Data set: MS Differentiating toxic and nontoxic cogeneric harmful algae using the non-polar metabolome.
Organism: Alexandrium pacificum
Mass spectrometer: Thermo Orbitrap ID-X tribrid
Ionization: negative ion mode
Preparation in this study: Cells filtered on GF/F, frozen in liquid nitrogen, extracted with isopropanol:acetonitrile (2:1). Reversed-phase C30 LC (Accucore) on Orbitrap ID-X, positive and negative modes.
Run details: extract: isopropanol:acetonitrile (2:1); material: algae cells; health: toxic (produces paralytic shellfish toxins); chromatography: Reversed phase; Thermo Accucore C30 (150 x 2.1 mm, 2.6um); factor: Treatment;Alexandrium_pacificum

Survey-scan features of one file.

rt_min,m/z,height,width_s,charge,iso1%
3.58,1634.192,4.9e5,4,1,119
3.58,894.588,2.9e5,5,1,58
3.58,983.595,4.5e5,4,-,-
3.58,951.235,4.2e5,4,1,86
3.58,972.603,3.5e5,5,1,57
3.58,842.561,2.2e5,6,1,46
3.59,654.477,2.4e5,11,-,-
3.59,1504.150,1.6e5,3,1,113
3.60,653.442,6.5e5,4,1,46
3.60,1725.198,2.2e5,4,1,103
3.60,699.484,1.8e5,4,-,-
3.60,741.495,1.5e5,11,1,59
3.61,727.516,7.7e5,13,1,54
3.61,670.498,1.9e5,7,-,-
3.62,691.479,3.2e5,6,1,61
3.62,794.498,2.2e5,6,-,-
3.63,697.449,8.7e5,4,1,42
3.63,659.445,3.7e5,4,1,61
3.63,696.453,1.8e5,3,-,-
3.64,523.511,3.9e5,6,1,48
3.64,669.495,3.9e5,7,-,-
3.64,551.469,3.2e5,7,1,41
3.64,870.561,3.0e5,11,-,-
3.64,425.400,3.0e5,12,-,-
3.64,660.461,2.9e5,5,1,39
3.64,837.498,2.9e5,4,-,-
3.64,578.523,2.6e5,11,-,-
3.64,905.544,2.4e5,4,1,47
3.64,751.573,2.1e5,4,-,-
3.64,654.503,1.7e5,8,-,-
3.64,501.396,1.6e5,4,-,-
3.65,633.429,7.0e5,7,1,50
3.65,696.542,7.0e5,4,1,47
3.65,591.535,4.3e5,6,1,44
3.65,789.529,2.7e5,5,1,60
3.65,623.562,2.7e5,11,1,38
3.65,864.546,2.7e5,5,-,-
3.65,535.474,2.0e5,12,-,-
3.65,633.546,2.0e5,11,1,58
3.65,792.540,1.8e5,3,-,-
3.65,581.551,1.6e5,11,-,-
3.65,1314.923,1.5e5,3,-,-
3.65,653.572,1.4e5,9,-,-
3.66,804.584,5.2e5,4,1,54
3.66,933.567,4.8e5,5,1,56
3.66,662.500,4.7e5,4,1,36
3.66,609.546,4.6e5,10,-,-
3.66,467.411,4.3e5,12,1,32
3.66,732.482,3.0e5,8,1,42
3.66,999.498,2.5e5,4,1,69
3.66,735.614,2.4e5,10,-,-
3.66,786.530,2.3e5,4,1,54
3.66,665.572,2.3e5,10,-,-
3.66,853.563,2.1e5,10,1,76
3.66,465.432,2.0e5,10,-,-
3.66,565.483,2.0e5,12,-,-
3.66,719.620,1.9e5,10,-,-
3.66,749.557,1.8e5,6,1,57
3.66,791.641,1.8e5,9,-,-
3.66,539.469,1.7e5,10,-,-
3.66,623.526,1.6e5,9,-,-
3.66,525.454,1.6e5,7,-,-
3.66,553.483,1.6e5,9,-,-
3.66,664.597,1.5e5,11,-,-
3.66,509.495,1.5e5,7,-,-
3.66,649.541,1.5e5,10,-,-
3.66,681.604,1.5e5,9,-,-
3.66,670.433,1.4e5,4,-,-
3.67,867.530,8.4e5,5,1,53
3.67,997.519,8.2e5,4,1,70
3.67,722.469,7.5e5,3,-,-
3.67,565.520,6.9e5,8,1,44
3.67,712.516,6.3e5,4,1,50
3.67,577.520,6.1e5,10,-,-
3.67,595.530,5.8e5,9,1,47
3.67,1017.577,5.4e5,4,1,57
3.67,439.416,5.2e5,11,1,31
3.67,917.546,5.0e5,5,1,71
3.67,719.510,4.8e5,7,1,49
3.67,869.558,4.7e5,11,-,-
3.67,691.458,4.1e5,3,1,45
3.67,693.604,3.9e5,11,-,-
3.67,607.530,3.9e5,8,1,43
3.67,653.500,3.6e5,8,-,-
3.67,849.584,3.5e5,3,1,73
3.67,685.490,3.3e5,4,-,-
3.67,643.494,2.6e5,4,1,44
3.67,861.546,2.6e5,4,-,-
3.67,433.263,2.6e5,4,-,-
3.67,649.614,2.5e5,10,1,57
3.67,549.454,2.3e5,7,-,-
3.67,725.500,2.0e5,6,1,57
3.67,618.473,2.0e5,4,-,-
3.67,749.630,2.0e5,11,1,64
3.67,523.474,1.9e5,10,-,-
3.67,595.494,1.8e5,6,-,-
3.67,765.625,1.7e5,12,-,-
3.67,619.530,1.7e5,8,-,-
3.67,547.438,1.5e5,4,-,-
3.67,729.531,1.5e5,3,-,-
3.67,625.468,1.4e5,3,-,-
3.67,751.646,1.4e5,7,-,-
3.68,647.453,9.5e5,5,1,42
3.68,579.535,6.9e5,7,1,37
3.68,745.517,3.1e5,7,-,-
3.68,1337.918,3.0e5,3,1,86
3.68,707.619,2.9e5,11,-,-
3.68,579.499,2.9e5,9,1,57
3.68,1069.490,2.7e5,3,1,63
3.68,735.465,2.6e5,3,-,-
3.68,467.422,2.4e5,4,-,-
3.68,593.515,2.3e5,10,1,49
3.68,677.609,2.1e5,9,-,-
3.68,1249.801,2.1e5,3,-,-
3.68,522.462,2.0e5,9,-,-
3.68,910.536,1.9e5,4,-,-
3.68,705.604,1.8e5,11,1,41
3.68,591.499,1.5e5,8,-,-
3.68,437.023,1.5e5,11,-,-
3.69,621.521,4.6e5,8,-,-
3.69,455.422,4.4e5,3,1,26
3.69,897.589,2.8e5,3,1,69
3.69,605.551,2.6e5,11,-,-
3.69,1068.487,2.4e5,4,-,-
3.69,637.541,2.1e5,9,-,-
3.69,984.679,2.0e5,7,-,-
3.69,482.430,1.7e5,9,-,-
3.69,729.471,1.5e5,6,-,-
3.69,383.353,1.5e5,4,-,-
3.70,1361.919,1.0e6,4,1,99
3.70,746.469,9.9e5,5,-,-
3.70,983.595,8.5e5,4,1,59
3.70,847.569,7.9e5,4,1,42
3.70,1093.303,6.3e5,3,1,45
3.70,969.756,2.7e5,4,1,62
3.70,913.498,2.6e5,3,-,-
3.70,311.296,2.3e5,4,-,-
3.70,657.452,1.7e5,3,-,-
3.70,769.526,1.4e5,7,-,-
3.70,770.498,9.5e5,4,1,48
3.70,159.975,3.0e5,4,-,-
3.70,720.448,2.8e5,3,1,41
3.70,817.514,2.4e5,4,-,-
3.70,865.514,1.6e5,6,-,-
3.71,411.221,7.0e5,4,1,17
3.71,758.498,5.3e5,4,1,50
3.71,845.542,4.3e5,4,1,49
3.71,664.516,2.6e5,4,1,43
3.71,879.559,2.5e5,4,-,-
3.71,795.527,2.3e5,3,-,-
3.71,823.569,2.2e5,6,1,59
3.71,513.465,1.8e5,7,-,-
3.71,811.498,1.8e5,5,1,75
3.71,405.017,1.7e5,9,-,-
3.71,231.932,1.6e5,8,-,-
3.72,686.477,7.5e5,4,1,42
3.72,746.506,6.8e5,4,1,42
3.72,621.546,6.4e5,9,1,37
3.72,521.459,4.2e5,9,-,-
3.72,695.526,4.2e5,4,1,46
3.72,509.459,3.2e5,5,1,39
3.72,1031.561,3.2e5,6,1,65
3.72,842.579,3.0e5,6,1,54
3.72,1279.811,2.6e5,3,1,103
3.72,622.524,2.2e5,9,-,-
3.72,833.554,2.0e5,3,-,-
3.72,968.684,1.9e5,6,-,-
3.72,661.578,1.8e5,11,-,-
3.72,647.598,1.7e5,10,-,-
3.72,721.562,1.6e5,7,-,-
3.72,777.662,1.6e5,6,-,-
3.73,299.099,4.0e5,9,-,-
3.73,293.176,3.6e5,9,-,-
3.73,1239.652,3.5e5,4,1,93
3.73,522.498,3.4e5,6,-,-
3.73,651.557,3.3e5,9,-,-
3.73,710.529,2.9e5,6,-,-
3.73,679.588,2.8e5,9,1,59
3.73,691.588,2.6e5,9,1,53
3.73,695.631,2.5e5,5,1,52
3.73,693.495,2.3e5,7,1,43
3.73,610.549,2.1e5,11,-,-
3.73,757.503,1.9e5,5,-,-
3.73,608.246,1.8e5,3,-,-
3.73,707.583,1.7e5,12,-,-
3.73,721.599,1.6e5,11,-,-
3.73,323.013,1.5e5,12,-,-
3.73,790.503,1.4e5,5,-,-
3.74,715.500,5.3e5,4,1,44
3.74,967.508,3.6e5,4,1,80
3.74,451.416,3.5e5,9,1,30
3.74,563.504,1.9e5,10,-,-
3.75,789.516,6.1e5,5,1,59
3.75,649.577,3.8e5,11,1,45
3.75,816.519,2.2e5,5,1,59
3.75,345.104,2.1e5,11,-,-
3.75,963.549,1.5e5,7,-,-
3.76,635.453,6.9e5,3,1,54
3.76,507.443,6.3e5,5,1,36
3.76,647.537,5.8e5,4,1,45
